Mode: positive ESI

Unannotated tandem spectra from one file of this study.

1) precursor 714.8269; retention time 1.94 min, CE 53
208.9725=100  209.9751=2  210.9713=4  246.9284=4  251.0318=2  292.9333=14  376.8929=6  378.9820=59  416.9373=4  462.9421=12  500.9010=4  546.9055=3

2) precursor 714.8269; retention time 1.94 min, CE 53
208.9725=100  210.9700=4  246.9286=4  251.0308=3  292.9338=12  294.9320=3  376.8944=6  378.9820=58  416.9381=5  462.9416=11  500.8931=4  546.9089=3

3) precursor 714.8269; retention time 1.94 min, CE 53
208.9725=100  210.9711=4  246.9285=3  292.9348=11  376.8954=4  378.9819=58  416.9371=4  462.9430=11  500.8990=3  546.9047=3

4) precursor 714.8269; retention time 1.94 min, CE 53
208.9725=100  210.9719=3  246.9295=3  251.0319=3  292.9346=11  376.8940=5  378.9819=53  416.9397=4  462.9432=10  500.9024=3

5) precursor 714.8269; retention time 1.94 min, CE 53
208.9725=100  209.9770=3  210.9706=6  212.8468=4  222.9887=4  246.9292=3  251.0318=3  254.8632=2  292.9339=10  376.8972=4  378.9194=2  378.9820=49  380.9815=2  392.9982=2  416.9390=4  462.9424=8  500.8914=4  546.9085=3

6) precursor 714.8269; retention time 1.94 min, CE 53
208.9725=100  210.9713=8  212.8465=3  222.9884=9  251.0316=3  292.9328=6  378.9820=51  380.9796=4  392.9981=4  462.9384=7

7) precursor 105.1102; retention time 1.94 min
104.0708=27  104.1068=100  105.0738=1  105.1102=5

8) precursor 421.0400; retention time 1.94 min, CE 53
208.9725=99  209.0117=3  251.0307=100  421.0414=7

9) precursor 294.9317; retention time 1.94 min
292.9340=100  294.9318=21

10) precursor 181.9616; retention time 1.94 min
181.9616=100

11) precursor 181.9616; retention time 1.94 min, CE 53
94.9294=3  151.9513=4  181.9617=100

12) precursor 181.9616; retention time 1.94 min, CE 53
94.9295=4  181.9617=100

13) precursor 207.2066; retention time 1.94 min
207.2067=100

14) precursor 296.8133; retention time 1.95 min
212.8518=100  214.8499=23  296.8131=25

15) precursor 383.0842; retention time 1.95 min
208.9725=100  209.9757=5  210.9706=13  383.0842=9

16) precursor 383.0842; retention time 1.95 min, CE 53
208.9725=100  210.9707=56  210.9952=4  211.9739=5  212.8421=14  212.9686=27  249.9114=4  250.9975=5  251.0307=100

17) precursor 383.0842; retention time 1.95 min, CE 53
191.9461=2  208.9727=74  210.9708=28  212.8497=100  212.9686=13  251.0307=79

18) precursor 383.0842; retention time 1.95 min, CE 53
208.9726=65  210.9707=12  212.8420=100  212.9690=5  214.8418=3  251.0307=62

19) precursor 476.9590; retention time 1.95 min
476.9589=100

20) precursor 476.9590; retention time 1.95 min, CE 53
133.0612=9  212.8520=100  344.9036=12

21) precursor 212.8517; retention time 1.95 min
212.8518=100

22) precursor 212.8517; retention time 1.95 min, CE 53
195.0636=13  196.0483=100

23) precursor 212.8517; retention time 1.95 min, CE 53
94.9302=2  196.0488=8  212.8523=100

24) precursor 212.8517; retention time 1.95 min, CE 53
195.0636=17  196.0482=100

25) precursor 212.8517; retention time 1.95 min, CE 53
196.0481=11  212.8497=100

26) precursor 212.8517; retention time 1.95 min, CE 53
195.0638=19  196.0484=100

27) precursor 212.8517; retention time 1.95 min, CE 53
196.0483=100

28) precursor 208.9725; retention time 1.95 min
208.9725=100

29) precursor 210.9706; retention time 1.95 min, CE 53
193.9442=8  210.9708=100

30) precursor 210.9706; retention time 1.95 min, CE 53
193.9442=7  210.9707=100

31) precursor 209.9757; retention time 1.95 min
208.9725=100  209.9696=1  209.9757=5

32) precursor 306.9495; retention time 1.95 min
306.9494=100

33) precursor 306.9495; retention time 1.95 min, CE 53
174.8962=100  208.9726=36

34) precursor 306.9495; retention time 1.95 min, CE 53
174.8757=2  174.8960=100  208.9725=32  222.9881=20

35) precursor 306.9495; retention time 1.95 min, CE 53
174.8961=100  208.9726=39  222.9881=17

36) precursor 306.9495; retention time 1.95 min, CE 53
174.8966=100  175.1199=9  208.9725=33

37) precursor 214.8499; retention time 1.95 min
212.8518=100  214.8499=23

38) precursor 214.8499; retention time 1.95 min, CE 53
96.9280=2  198.0471=2  214.8503=100

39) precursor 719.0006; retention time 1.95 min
222.9880=9  345.1281=6  378.9818=100  379.9850=8  380.9798=21  392.9975=9  548.9911=26  549.9946=5  550.9895=8  563.0070=4  719.0004=14

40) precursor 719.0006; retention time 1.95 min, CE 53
208.9726=100  378.9822=68  548.9911=9

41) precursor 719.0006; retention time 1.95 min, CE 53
208.9726=100  378.9820=70  548.9908=9

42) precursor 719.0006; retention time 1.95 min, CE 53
208.9725=100  378.9819=69  548.9910=9

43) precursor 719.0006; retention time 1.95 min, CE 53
208.9725=100  378.9821=80  548.9902=10

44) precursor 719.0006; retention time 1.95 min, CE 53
208.9725=100  378.9820=75  379.9836=2  548.9923=10

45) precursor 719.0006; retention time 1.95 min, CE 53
191.9464=2  208.9725=100  378.9821=71  379.9855=2  548.9910=9

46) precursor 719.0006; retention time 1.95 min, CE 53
208.9725=100  378.9820=74  548.9909=11

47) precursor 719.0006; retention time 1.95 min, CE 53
208.9725=100  378.9820=69  548.9913=7

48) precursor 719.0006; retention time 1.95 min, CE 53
208.9724=100  378.9818=69  548.9913=8

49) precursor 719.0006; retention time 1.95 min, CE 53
208.9725=100  378.9820=70  548.9911=7

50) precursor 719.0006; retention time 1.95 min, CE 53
208.9725=100  378.9820=72  548.9915=9

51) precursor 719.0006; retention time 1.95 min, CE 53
208.9724=100  212.8513=2  378.9819=71  548.9913=8

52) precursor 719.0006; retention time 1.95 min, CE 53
208.9725=100  378.9819=65  548.9916=9

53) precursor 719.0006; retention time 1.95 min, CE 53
208.9726=100  210.9708=3  378.9821=67  380.9797=2  548.9905=9

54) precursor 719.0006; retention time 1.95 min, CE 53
208.9726=100  378.9821=62  548.9913=8

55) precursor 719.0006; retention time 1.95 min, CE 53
208.9726=100  378.9820=72  548.9913=9

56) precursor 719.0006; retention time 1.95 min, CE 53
208.9725=100  378.9818=77  548.9909=10

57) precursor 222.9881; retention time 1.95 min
104.1069=100  105.1103=5  208.9725=19  210.9706=3  222.9881=2

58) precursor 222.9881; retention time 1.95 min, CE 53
222.9882=100  223.0327=4

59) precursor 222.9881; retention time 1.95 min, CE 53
222.9883=100  223.0327=5

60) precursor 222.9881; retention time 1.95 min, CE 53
222.9881=100

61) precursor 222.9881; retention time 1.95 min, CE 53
162.9558=6  222.9883=100

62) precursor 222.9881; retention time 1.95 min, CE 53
222.9882=100  223.0282=7

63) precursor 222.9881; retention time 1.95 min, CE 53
222.9882=100  223.0330=4

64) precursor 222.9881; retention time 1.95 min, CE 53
222.9881=100  223.0323=3

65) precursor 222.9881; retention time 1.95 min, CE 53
222.9882=100  223.0329=6

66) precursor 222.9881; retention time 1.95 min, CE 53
222.9883=100  223.0338=4

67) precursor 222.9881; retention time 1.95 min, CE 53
87.0996=4  162.9562=5  222.9883=100

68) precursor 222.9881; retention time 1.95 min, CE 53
222.9882=100  223.0331=4

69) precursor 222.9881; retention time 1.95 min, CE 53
222.9881=100  223.0323=5

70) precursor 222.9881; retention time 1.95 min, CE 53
222.9601=5  222.9882=100  223.0294=14

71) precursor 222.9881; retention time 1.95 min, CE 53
222.9883=100  223.0279=6

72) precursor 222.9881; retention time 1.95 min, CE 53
222.9883=100  223.0329=4

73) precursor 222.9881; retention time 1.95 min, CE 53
222.9880=100  223.0322=4

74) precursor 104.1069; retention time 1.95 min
104.0707=28  104.1068=100
